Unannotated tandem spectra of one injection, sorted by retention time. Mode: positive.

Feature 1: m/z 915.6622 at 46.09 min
{(897.672 42.6), (884.734 17.5), (871.808 9.5), (857.614 14.9), (829.425 20.1), (828.281 9.9), (774.741 21.7), (759.722 11.8), (695.643 7.8), (469.435 100.0)}

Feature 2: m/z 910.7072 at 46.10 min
{(852.454 7.6), (851.358 25.5), (727.563 15.7), (726.564 5.5), (725.653 100.0), (650.493 15.0), (649.627 4.8), (648.617 8.4), (415.344 4.6), (311.292 4.3)}

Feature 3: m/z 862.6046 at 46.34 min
{(844.546 18.0), (831.309 6.9), (803.430 16.3), (777.610 31.3), (775.613 38.2), (771.854 10.5), (764.620 32.9), (677.584 100.0), (676.644 9.7), (655.595 9.3)}

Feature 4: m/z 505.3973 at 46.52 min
{(496.978 9.2), (488.573 44.7), (487.432 74.5), (473.405 48.3), (460.421 100.0), (459.530 12.2), (450.525 9.2), (446.388 10.5), (445.428 10.1), (390.312 10.8)}

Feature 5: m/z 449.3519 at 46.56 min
{(431.355 22.9), (309.127 19.7), (308.219 8.6), (291.091 100.0), (290.116 93.9), (289.194 42.8), (143.125 17.5), (142.056 44.4), (141.020 67.2), (99.110 10.0)}

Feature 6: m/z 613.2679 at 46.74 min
{(596.231 100.0), (595.576 16.0), (594.450 4.2), (339.938 21.9), (327.318 3.0), (239.163 41.1)}

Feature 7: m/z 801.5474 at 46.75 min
{(784.467 53.8), (783.582 100.0), (745.624 31.3), (743.828 25.9), (742.575 39.2), (741.524 34.7), (703.600 71.3), (461.266 22.8), (387.189 23.3), (219.160 97.5)}

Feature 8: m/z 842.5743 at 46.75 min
{(625.519 22.6), (538.261 7.9), (513.239 8.2), (510.212 8.9), (400.681 6.8), (339.287 24.1), (199.977 8.6), (198.973 100.0), (184.073 56.4), (95.085 6.9)}

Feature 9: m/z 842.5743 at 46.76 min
{(824.527 11.8), (783.466 90.6), (701.654 23.0), (666.571 11.5), (657.472 23.0), (625.619 100.0), (625.005 21.3), (538.390 10.6), (464.138 11.1), (198.939 54.1)}

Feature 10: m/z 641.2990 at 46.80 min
{(623.423 62.1), (585.390 25.5), (513.719 31.9), (341.425 100.0), (338.936 32.6), (329.216 48.5), (323.234 15.5), (303.085 14.9), (301.340 32.6), (269.178 20.6)}

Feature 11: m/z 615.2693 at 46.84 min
{(598.284 100.0), (597.617 19.2), (596.701 3.2), (570.360 27.9), (341.985 10.3), (340.035 4.5), (240.221 6.1), (239.272 27.1)}

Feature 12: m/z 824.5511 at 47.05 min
{(815.170 100.0), (806.780 44.2), (765.506 87.3), (714.533 55.2), (684.542 39.7), (644.793 51.1), (641.457 22.1), (480.272 33.1), (463.382 21.9), (184.084 73.6)}

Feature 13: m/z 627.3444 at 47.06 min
{(609.858 6.5), (564.469 6.1), (343.291 24.1), (342.309 38.7), (341.360 100.0), (340.254 74.9), (339.255 40.3), (270.319 4.8), (204.093 5.0), (203.206 6.3)}

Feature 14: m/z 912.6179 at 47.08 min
{(894.555 34.2), (854.524 18.2), (853.545 29.4), (827.602 23.0), (825.669 44.8), (729.537 32.6), (727.587 100.0), (725.682 15.6), (652.668 22.9), (577.521 28.0)}

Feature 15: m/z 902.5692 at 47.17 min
{(884.572 21.5), (870.696 12.5), (866.955 11.1), (843.668 19.6), (816.543 16.3), (815.473 100.0), (782.634 18.0), (717.607 54.4), (661.438 17.5), (574.366 16.8)}

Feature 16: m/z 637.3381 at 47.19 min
{(581.331 97.1), (525.354 8.1), (432.150 42.5), (431.134 100.0), (376.086 11.4), (375.000 39.1), (368.305 6.8), (367.282 12.2), (327.253 12.4), (311.251 8.2)}

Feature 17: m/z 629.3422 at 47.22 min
{(611.620 100.0), (546.648 26.4), (437.460 20.4), (369.272 16.2), (345.271 87.1), (335.768 20.8), (317.314 23.5), (315.314 60.1), (306.897 26.2), (158.130 27.4)}

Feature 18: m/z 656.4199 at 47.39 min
{(611.364 13.4), (555.301 64.9), (499.238 100.0), (443.176 4.7)}

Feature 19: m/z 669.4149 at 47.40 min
{(669.415 100.0), (652.519 11.3), (651.842 4.4), (648.912 42.7), (625.447 15.3), (624.347 7.0), (581.255 9.3), (495.709 13.4), (457.260 16.8), (237.225 7.4)}

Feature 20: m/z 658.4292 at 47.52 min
{(613.370 20.0), (557.308 75.8), (556.305 24.5), (501.245 100.0), (500.242 58.2), (499.239 8.9), (445.182 4.1), (444.179 4.2)}

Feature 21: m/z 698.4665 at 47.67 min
{(681.505 63.8), (653.501 92.8), (642.211 41.9), (641.226 44.5), (611.343 41.1), (580.108 39.8), (388.311 100.0), (385.993 50.9), (210.154 47.6), (183.112 43.1)}

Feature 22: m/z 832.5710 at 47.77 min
{(814.636 3.2), (745.641 9.0), (734.499 3.3), (647.614 17.9), (625.614 4.7), (207.993 4.0), (185.971 9.1), (185.021 24.4), (184.004 100.0)}

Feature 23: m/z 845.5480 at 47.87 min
{(831.033 48.5), (818.869 100.0), (790.861 85.5), (748.302 36.2), (704.568 70.5), (660.630 58.0), (572.850 71.4), (563.263 34.2), (517.575 37.9), (516.329 68.2)}

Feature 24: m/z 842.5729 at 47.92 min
{(824.457 17.3), (783.502 100.0), (701.896 53.4), (659.326 18.4), (657.839 12.6), (607.591 52.5), (516.362 30.0), (309.265 12.9), (283.257 11.9), (183.968 19.3)}

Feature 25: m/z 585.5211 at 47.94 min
{(567.584 21.7), (353.299 16.6), (343.319 11.1), (287.186 22.5), (281.222 27.2), (271.150 17.3), (269.154 100.0), (225.217 9.1), (203.175 31.9), (171.135 9.8)}

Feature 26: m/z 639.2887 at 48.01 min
{(639.289 100.0), (451.130 14.0), (450.133 10.4), (449.131 4.3), (395.066 1.1), (148.120 1.1), (147.117 2.9), (101.022 2.4), (100.030 1.1), (99.026 3.9)}

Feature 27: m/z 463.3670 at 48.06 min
{(446.349 100.0), (445.346 61.0), (380.333 21.0), (379.326 19.5), (351.136 69.7), (305.168 41.4), (304.165 42.7), (291.261 34.1), (290.227 38.9), (141.115 23.6)}

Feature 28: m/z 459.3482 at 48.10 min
{(459.354 45.6), (443.352 13.0), (442.326 100.0), (377.235 4.6), (376.307 57.5), (256.263 3.2), (254.296 3.1), (205.998 23.3), (170.113 12.4)}

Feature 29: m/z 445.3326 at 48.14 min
{(445.338 81.9), (429.208 59.6), (428.329 100.0), (427.363 5.6), (363.255 13.8), (362.236 64.6), (306.302 6.0), (240.245 6.6), (206.041 16.7), (170.024 7.7)}

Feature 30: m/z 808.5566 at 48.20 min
{(790.239 3.8), (677.983 3.5), (623.505 5.1), (621.462 4.8), (482.277 3.7), (207.997 16.6), (186.077 5.9), (185.076 12.9), (184.073 100.0), (157.942 3.3)}

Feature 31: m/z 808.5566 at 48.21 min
{(790.583 39.6), (765.649 12.7), (721.533 12.8), (667.584 37.6), (623.616 100.0), (482.367 34.7), (417.503 15.9), (392.425 10.3), (207.976 14.1), (183.995 57.1)}

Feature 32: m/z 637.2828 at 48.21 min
{(637.287 100.0), (581.238 1.7), (449.131 24.9), (393.066 2.4), (371.046 13.8), (369.164 2.0), (260.974 1.5), (197.002 1.3), (147.117 3.7), (99.026 6.2)}

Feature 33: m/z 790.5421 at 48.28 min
{(772.730 33.1), (772.043 11.8), (710.738 22.2), (649.619 100.0), (548.562 8.6), (530.599 29.4), (529.519 10.3), (443.209 9.7), (365.237 13.2), (341.231 11.5)}

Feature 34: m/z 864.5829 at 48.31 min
{(847.536 12.4), (806.554 14.1), (788.647 7.9), (784.624 93.5), (763.526 25.6), (681.515 35.6), (607.488 58.8), (554.454 14.9), (258.039 32.9), (184.051 100.0)}

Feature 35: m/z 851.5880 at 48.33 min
{(772.560 5.5), (732.572 19.1), (588.532 3.2), (279.267 8.4), (184.073 16.8), (102.055 100.0), (95.085 4.5), (91.054 3.3)}

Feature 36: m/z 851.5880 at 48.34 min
{(833.671 3.7), (806.495 36.2), (772.626 4.2), (732.655 16.1), (666.551 3.5), (607.508 100.0), (566.391 28.3), (496.405 7.5), (385.253 19.5), (324.281 34.9)}

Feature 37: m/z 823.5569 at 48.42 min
{(805.763 68.1), (793.285 88.7), (767.390 100.0), (765.798 27.1), (725.453 39.7), (638.537 41.1), (602.507 41.8), (589.446 43.8), (569.566 28.2), (269.147 44.6)}

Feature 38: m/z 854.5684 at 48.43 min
{(854.563 100.0), (837.640 0.8), (795.648 5.4), (794.340 1.7), (773.563 0.8), (767.588 4.6), (734.730 3.3), (732.576 1.9), (636.397 0.8), (183.947 5.2)}

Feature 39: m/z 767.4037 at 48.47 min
{(758.405 12.2), (749.636 6.5), (721.728 12.7), (707.723 11.0), (626.526 100.0), (625.539 17.7), (616.797 9.5), (567.731 9.5), (439.382 6.5), (267.177 7.9)}

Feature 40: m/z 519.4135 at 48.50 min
{(502.463 18.2), (501.539 100.0), (474.411 31.2), (456.372 8.4), (406.404 7.3), (375.430 6.7), (296.367 7.6), (253.279 23.0), (249.140 6.9), (237.210 7.7)}

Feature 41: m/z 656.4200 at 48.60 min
{(611.363 15.7), (555.301 69.0), (499.238 100.0), (443.176 4.9)}

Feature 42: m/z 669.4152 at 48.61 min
{(652.507 34.8), (651.454 29.7), (625.208 27.2), (614.703 43.9), (613.508 83.5), (611.646 49.1), (595.602 27.3), (571.798 100.0), (396.263 25.5), (304.933 24.7)}

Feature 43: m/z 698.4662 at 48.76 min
{(681.316 66.2), (679.912 56.3), (656.983 53.3), (611.463 100.0), (559.458 53.3), (557.941 60.9), (487.058 47.1), (470.047 60.4), (425.308 47.2), (157.104 60.2)}

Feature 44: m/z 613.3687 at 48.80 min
{(557.307 18.1), (556.304 4.0), (501.245 100.0), (500.242 49.1), (499.239 4.9), (445.182 12.2), (444.179 10.2)}

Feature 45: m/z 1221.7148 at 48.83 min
{(611.346 100.0), (555.300 29.4), (499.249 29.0)}

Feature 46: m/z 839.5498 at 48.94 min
{(821.656 4.8), (742.746 3.3), (741.711 12.1), (654.528 100.0), (653.707 30.6), (652.644 32.1), (651.666 4.1), (573.264 3.5)}

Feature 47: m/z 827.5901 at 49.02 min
{(186.077 3.4), (185.076 16.7), (184.073 100.0), (124.999 5.5), (104.107 3.9), (102.055 15.6)}

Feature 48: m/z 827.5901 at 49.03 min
{(810.639 34.8), (809.618 100.0), (782.606 25.1), (773.760 8.6), (772.697 13.5), (729.464 22.4), (583.594 18.8), (543.259 9.3), (324.354 10.3), (184.111 8.5)}

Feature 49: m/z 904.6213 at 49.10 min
{(887.417 6.5), (886.661 14.7), (867.785 4.1), (851.632 5.3), (846.601 100.0), (817.399 12.3), (767.681 5.8), (699.239 3.8), (594.266 5.5), (479.529 4.9)}

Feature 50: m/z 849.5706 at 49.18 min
{(831.576 32.6), (804.620 55.2), (751.643 16.2), (667.513 46.4), (664.625 21.9), (654.570 100.0), (653.587 28.7), (652.575 22.6), (651.536 69.3), (578.641 51.3)}

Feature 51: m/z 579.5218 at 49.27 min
{(561.231 19.4), (504.564 20.3), (322.350 35.1), (267.274 38.6), (266.203 100.0), (265.228 95.2), (247.241 18.3), (240.279 71.0), (239.277 41.7), (149.062 29.1)}

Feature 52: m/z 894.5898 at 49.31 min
{(877.613 17.1), (836.605 51.9), (758.454 24.9), (757.577 100.0), (724.719 8.4), (651.606 6.6), (449.285 9.2), (427.351 5.6), (351.027 6.0), (258.139 6.1)}

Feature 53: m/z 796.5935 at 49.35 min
{(778.565 3.5), (750.149 5.8), (625.643 8.0), (597.410 3.3), (579.543 100.0), (578.554 23.8), (577.538 17.1)}

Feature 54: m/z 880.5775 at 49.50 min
{(862.631 9.6), (862.019 5.3), (820.517 5.4), (794.621 10.6), (793.510 38.5), (782.669 22.0), (604.198 5.8), (599.489 4.2), (570.476 5.8), (184.045 100.0)}

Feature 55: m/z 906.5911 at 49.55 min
{(889.615 4.5), (888.757 9.1), (848.701 16.7), (819.689 5.3), (730.692 4.8), (652.645 7.5), (651.650 18.2), (568.379 4.3), (550.407 10.9), (183.999 100.0)}

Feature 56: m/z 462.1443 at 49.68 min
{(430.088 17.6), (360.027 100.0), (359.027 33.0), (342.017 58.0), (341.017 24.8), (340.911 4.6), (225.041 7.3), (150.043 8.9), (149.044 29.9), (95.086 5.5)}

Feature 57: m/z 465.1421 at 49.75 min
{(447.835 100.0), (446.542 18.1), (393.310 37.7), (311.245 9.5), (285.344 13.1), (255.223 6.6), (227.189 6.4), (202.231 24.2), (139.034 5.8), (95.062 6.1)}

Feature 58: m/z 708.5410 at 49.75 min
{(186.077 10.4), (185.077 24.0), (184.073 100.0)}

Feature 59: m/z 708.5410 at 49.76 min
{(186.001 12.6), (185.012 32.6), (184.004 100.0)}

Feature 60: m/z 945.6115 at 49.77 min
{(927.460 8.0), (872.407 3.8), (858.390 28.4), (760.481 100.0), (751.920 4.2), (627.478 4.3), (624.869 7.5), (440.302 3.8), (341.324 5.4), (319.085 6.6)}

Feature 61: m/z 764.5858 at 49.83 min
{(746.634 100.0), (701.847 10.3), (684.697 10.3), (666.435 33.2), (625.728 17.8), (623.583 34.6), (578.610 9.3), (442.410 8.4), (380.265 10.0), (184.011 59.7)}

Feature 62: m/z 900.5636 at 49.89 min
{(900.561 13.7), (882.463 34.3), (839.862 12.3), (813.582 29.4), (802.576 36.7), (760.464 28.2), (728.299 16.0), (715.522 100.0), (658.493 16.1), (558.542 12.8)}

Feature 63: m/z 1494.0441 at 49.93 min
{(1474.763 21.6), (1432.753 20.9), (1423.739 12.5), (1391.944 21.1), (889.727 27.0), (802.623 43.4), (788.604 100.0), (786.683 14.9), (707.719 38.9), (706.632 62.6)}

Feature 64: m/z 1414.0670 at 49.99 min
{(1355.081 3.1), (1354.140 3.2), (890.703 6.6), (889.640 4.1), (722.601 5.3), (721.596 15.6), (720.616 12.1), (708.553 34.0), (707.577 100.0), (706.607 72.6)}

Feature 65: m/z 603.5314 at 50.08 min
{(585.510 4.4), (547.578 4.8), (529.565 17.3), (323.246 4.2), (321.286 17.1), (265.156 100.0), (247.153 18.2), (163.042 5.2), (149.091 6.0), (134.975 6.3)}

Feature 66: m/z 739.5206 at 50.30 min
{(711.699 76.7), (710.693 93.4), (653.626 89.2), (454.263 63.2), (413.406 69.5), (411.409 90.1), (410.323 52.9), (399.149 52.5), (341.404 100.0), (253.219 66.1)}

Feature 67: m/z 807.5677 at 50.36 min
{(186.077 20.5), (185.076 31.3), (184.073 100.0), (124.999 4.2)}

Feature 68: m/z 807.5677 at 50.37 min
{(570.464 3.9), (187.056 3.3), (186.023 26.2), (184.973 33.5), (184.001 100.0)}

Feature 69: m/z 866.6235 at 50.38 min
{(849.814 100.0), (848.786 97.8), (803.734 43.2), (681.640 46.1), (673.267 46.3), (672.613 38.0), (648.340 35.1), (514.240 43.7), (363.334 46.2), (244.104 71.2)}

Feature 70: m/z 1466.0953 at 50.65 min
{(916.633 6.9), (915.623 4.0), (748.593 4.7), (747.593 14.7), (746.612 11.1), (734.556 31.5), (733.607 100.0), (732.714 86.6)}

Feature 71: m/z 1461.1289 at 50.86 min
{(1429.308 6.0), (915.573 100.0), (913.740 5.4), (746.695 4.1), (743.719 5.7), (732.599 69.0), (729.674 50.3), (711.759 3.7)}

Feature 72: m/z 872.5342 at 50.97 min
{(673.515 22.1), (651.533 9.2), (222.013 100.0), (124.037 6.8), (120.966 19.9)}

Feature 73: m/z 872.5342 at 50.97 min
{(785.469 3.1), (771.503 100.0), (673.503 79.0), (651.666 19.4), (221.933 73.0)}

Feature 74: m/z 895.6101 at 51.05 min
{(877.668 3.2), (850.575 7.8), (758.510 8.6), (712.475 17.0), (653.576 5.6), (651.519 100.0), (635.531 8.1), (613.574 18.7), (283.011 8.5), (244.022 4.5)}

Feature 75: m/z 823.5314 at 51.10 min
{(651.522 4.6), (342.307 3.7), (197.007 11.4), (196.006 14.3), (195.002 100.0), (176.992 6.7), (95.085 3.5)}

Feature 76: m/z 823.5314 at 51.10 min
{(669.615 3.6), (651.524 100.0), (650.528 13.3), (649.552 12.1), (629.538 9.1), (194.928 6.7)}

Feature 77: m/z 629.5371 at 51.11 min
{(464.483 5.2), (343.385 63.0), (342.336 100.0), (341.395 57.9), (267.279 6.0), (259.049 4.4), (213.150 5.0), (205.170 4.7), (185.238 5.0), (119.132 5.5)}

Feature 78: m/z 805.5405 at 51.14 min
{(788.761 81.5), (787.683 100.0), (774.695 64.5), (763.673 57.6), (761.042 41.0), (746.550 66.7), (743.549 37.2), (664.542 37.9), (627.714 28.3), (523.336 28.8)}

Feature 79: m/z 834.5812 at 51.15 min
{(747.515 7.2), (736.698 6.5), (649.694 11.5), (550.293 5.6), (186.064 4.3), (185.032 20.6), (183.992 100.0)}

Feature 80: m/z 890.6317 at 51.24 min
{(872.683 14.3), (832.765 10.0), (831.450 50.1), (830.715 5.2), (732.654 4.5), (708.347 10.4), (707.524 100.0), (687.532 4.8), (586.273 4.3), (526.341 4.1)}

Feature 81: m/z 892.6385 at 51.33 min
{(874.739 9.3), (834.736 100.0), (833.892 19.7), (794.732 9.6), (709.469 10.8), (708.424 12.5), (707.391 20.9), (608.389 8.5), (564.332 15.0), (385.224 10.1)}

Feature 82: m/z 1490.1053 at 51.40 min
{(1431.082 5.7), (941.669 6.2), (915.764 4.7), (772.619 14.5), (759.335 3.2), (758.610 100.0), (746.611 13.6), (732.601 97.0)}

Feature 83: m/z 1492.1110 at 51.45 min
{(1432.058 9.7), (942.574 12.9), (915.771 8.8), (772.753 23.0), (759.628 100.0), (758.621 88.6), (747.612 23.2), (746.609 12.9), (733.714 100.0), (732.657 57.3)}

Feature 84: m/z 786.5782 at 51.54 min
{(187.081 8.6), (186.077 39.6), (185.076 41.7), (184.073 100.0), (125.000 3.2)}

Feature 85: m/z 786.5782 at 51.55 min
{(187.054 18.0), (185.938 47.3), (184.915 58.4), (184.051 100.0)}

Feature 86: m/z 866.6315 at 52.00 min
{(807.461 89.7), (806.537 10.9), (743.447 7.4), (683.588 100.0), (648.722 8.3), (645.635 5.5), (508.189 5.4), (506.601 15.1), (482.817 9.1), (184.043 16.7)}

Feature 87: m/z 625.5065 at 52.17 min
{(368.268 16.1), (315.211 46.8), (314.240 100.0), (313.232 78.7), (240.155 19.4), (239.151 22.8), (201.078 14.7), (199.103 16.5), (185.064 15.2), (183.067 17.4)}

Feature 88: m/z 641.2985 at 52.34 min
{(624.234 100.0), (623.117 4.9), (340.040 23.8), (283.302 3.1), (267.218 59.8), (249.198 4.6)}

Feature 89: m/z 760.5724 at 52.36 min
{(744.648 9.4), (742.717 5.1), (728.533 5.5), (581.544 5.6), (524.533 8.7), (368.295 13.0), (283.082 3.8), (186.123 7.1), (184.953 9.9), (184.028 100.0)}

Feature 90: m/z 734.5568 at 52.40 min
{(186.119 5.9), (185.000 19.1), (183.963 100.0)}

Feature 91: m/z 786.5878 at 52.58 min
{(743.548 23.0), (645.640 19.3), (186.038 9.3), (185.063 23.0), (183.966 100.0)}

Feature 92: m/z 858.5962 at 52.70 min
{(800.692 3.4), (772.606 3.1), (771.577 33.2), (760.597 10.6), (757.630 3.7), (673.641 61.8), (651.660 25.9), (548.691 3.5), (208.067 15.1), (183.997 100.0)}

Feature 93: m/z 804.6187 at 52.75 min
{(621.482 100.0), (599.516 10.5), (554.689 6.0), (553.903 6.1), (328.409 6.7), (313.272 14.0), (263.946 6.7), (184.073 69.5), (166.945 7.3), (146.981 55.6)}

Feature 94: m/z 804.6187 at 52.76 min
{(786.805 11.9), (746.148 11.4), (745.522 100.0), (717.352 9.4), (706.603 10.0), (663.624 10.1), (649.845 26.3), (395.431 3.6), (392.396 28.8), (221.131 6.1)}

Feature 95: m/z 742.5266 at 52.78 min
{(724.697 46.4), (723.758 88.5), (715.579 26.0), (695.631 24.7), (643.674 87.0), (601.659 100.0), (600.528 43.3), (485.312 29.8), (429.316 28.3), (184.100 34.1)}

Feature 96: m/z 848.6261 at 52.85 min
{(707.399 95.3), (650.484 7.5), (568.547 7.0), (469.160 7.2), (395.132 19.2), (383.207 7.5), (378.762 6.4), (355.117 6.3), (194.859 6.8), (184.073 100.0)}

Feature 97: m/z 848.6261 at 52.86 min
{(829.698 43.2), (824.810 9.6), (805.513 60.1), (789.523 11.5), (707.422 100.0), (694.996 13.9), (665.596 76.2), (644.433 44.2), (611.580 50.7), (584.548 14.8)}

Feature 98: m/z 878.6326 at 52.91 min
{(861.743 50.0), (822.587 100.0), (821.393 80.1), (818.730 60.2), (798.467 76.2), (791.630 74.2), (752.675 55.8), (679.471 59.7), (676.613 66.9), (548.256 58.3)}

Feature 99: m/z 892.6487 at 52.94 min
{(892.648 36.7), (874.563 36.7), (833.466 80.2), (810.700 12.3), (710.215 21.3), (709.499 100.0), (707.464 20.4), (651.312 11.6), (609.049 17.6), (564.446 16.5)}

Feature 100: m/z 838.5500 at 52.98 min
{(795.541 13.6), (740.652 3.8), (697.619 16.1), (653.586 100.0), (652.687 6.0), (651.775 3.3)}

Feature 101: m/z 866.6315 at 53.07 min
{(848.661 38.5), (810.869 11.9), (806.747 23.4), (784.490 18.0), (725.648 100.0), (683.509 16.0), (681.624 34.4), (522.311 11.7), (478.287 32.2), (430.365 20.0)}

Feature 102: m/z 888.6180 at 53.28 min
{(870.630 13.6), (829.470 20.4), (806.727 100.0), (747.740 5.4), (703.640 24.2), (628.693 15.3), (602.293 4.8), (284.053 6.5), (282.970 45.2), (262.170 4.5)}

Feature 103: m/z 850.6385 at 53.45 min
{(832.758 80.5), (821.291 34.9), (665.755 35.0), (652.591 42.6), (583.711 78.4), (569.211 63.3), (567.189 100.0), (385.086 50.4), (292.292 47.1), (184.073 30.4)}

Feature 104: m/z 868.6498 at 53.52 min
{(850.631 11.1), (812.461 8.0), (809.377 26.3), (805.729 8.9), (770.506 11.7), (728.229 14.2), (727.574 100.0), (726.948 15.5), (616.569 8.9), (605.619 15.6)}

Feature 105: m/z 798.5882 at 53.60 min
{(185.987 12.0), (184.965 27.2), (183.994 100.0)}

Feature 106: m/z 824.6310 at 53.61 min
{(806.671 100.0), (766.511 9.9), (700.643 44.6), (666.370 31.8), (610.594 27.3), (541.432 28.6), (184.063 24.0)}

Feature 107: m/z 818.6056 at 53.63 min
{(759.538 100.0), (677.667 4.4), (635.624 20.0), (184.004 90.8)}

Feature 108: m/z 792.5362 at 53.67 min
{(774.819 17.1), (749.765 12.3), (694.627 31.3), (655.717 11.1), (651.655 52.2), (612.736 21.6), (552.458 9.5), (535.754 7.7), (509.128 12.8), (184.045 100.0)}

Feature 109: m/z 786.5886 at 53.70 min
{(768.658 3.5), (743.569 19.5), (645.645 3.6), (531.536 5.5), (522.455 5.8), (503.152 5.3), (328.291 4.9), (186.098 6.3), (185.091 26.7), (184.074 100.0)}

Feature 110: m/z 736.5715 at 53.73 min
{(186.090 5.0), (184.993 19.6), (183.989 100.0)}

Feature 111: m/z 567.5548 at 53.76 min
{(549.571 100.0), (522.537 7.8), (511.449 20.5), (509.585 71.1), (487.394 10.1), (339.281 21.2), (285.357 25.7), (255.313 10.1), (229.285 10.2), (157.167 9.0)}

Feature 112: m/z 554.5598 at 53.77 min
{(536.704 34.1), (525.235 44.8), (498.278 38.5), (497.435 67.8), (494.784 81.4), (472.195 100.0), (442.322 48.6), (315.218 27.3), (242.094 47.3), (233.229 33.8)}

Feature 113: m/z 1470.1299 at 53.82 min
{(1411.078 3.1), (1410.092 3.5), (918.677 6.5), (917.633 3.7), (750.630 5.3), (749.619 15.6), (748.603 11.2), (736.517 33.3), (735.565 100.0), (734.689 76.5)}

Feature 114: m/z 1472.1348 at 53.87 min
{(186.077 10.8), (185.077 21.0), (184.073 100.0), (125.000 4.3)}

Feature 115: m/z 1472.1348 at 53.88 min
{(1413.228 11.8), (919.803 17.7), (751.543 15.3), (750.590 14.4), (749.630 13.7), (738.902 27.3), (737.760 48.2), (736.667 100.0), (735.704 66.0), (734.661 34.8)}

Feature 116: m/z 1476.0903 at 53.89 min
{(1416.570 8.3), (748.714 7.9), (742.700 65.6), (741.575 15.6), (739.627 16.6), (738.735 40.6), (737.677 7.6), (736.614 20.5), (735.983 9.6), (734.670 100.0)}

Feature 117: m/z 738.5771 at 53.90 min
{(187.081 9.6), (186.077 43.4), (185.077 41.6), (184.073 100.0), (125.000 3.5)}

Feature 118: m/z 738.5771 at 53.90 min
{(499.316 5.4), (187.970 3.6), (187.076 9.9), (185.976 41.0), (185.041 40.6), (183.971 100.0)}

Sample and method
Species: Mus musculus
Instrument: LTQ Orbitrap Velos
Preparation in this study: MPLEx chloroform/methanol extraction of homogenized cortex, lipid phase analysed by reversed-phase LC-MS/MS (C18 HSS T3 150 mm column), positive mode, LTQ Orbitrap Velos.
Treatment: West Nile virus E218A mutant
Time: 1 days
Method: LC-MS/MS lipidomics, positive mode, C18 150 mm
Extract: MPLEx chloroform/methanol, lipid phase
Strain: C57BL/6J
Material: brain cortex
Title: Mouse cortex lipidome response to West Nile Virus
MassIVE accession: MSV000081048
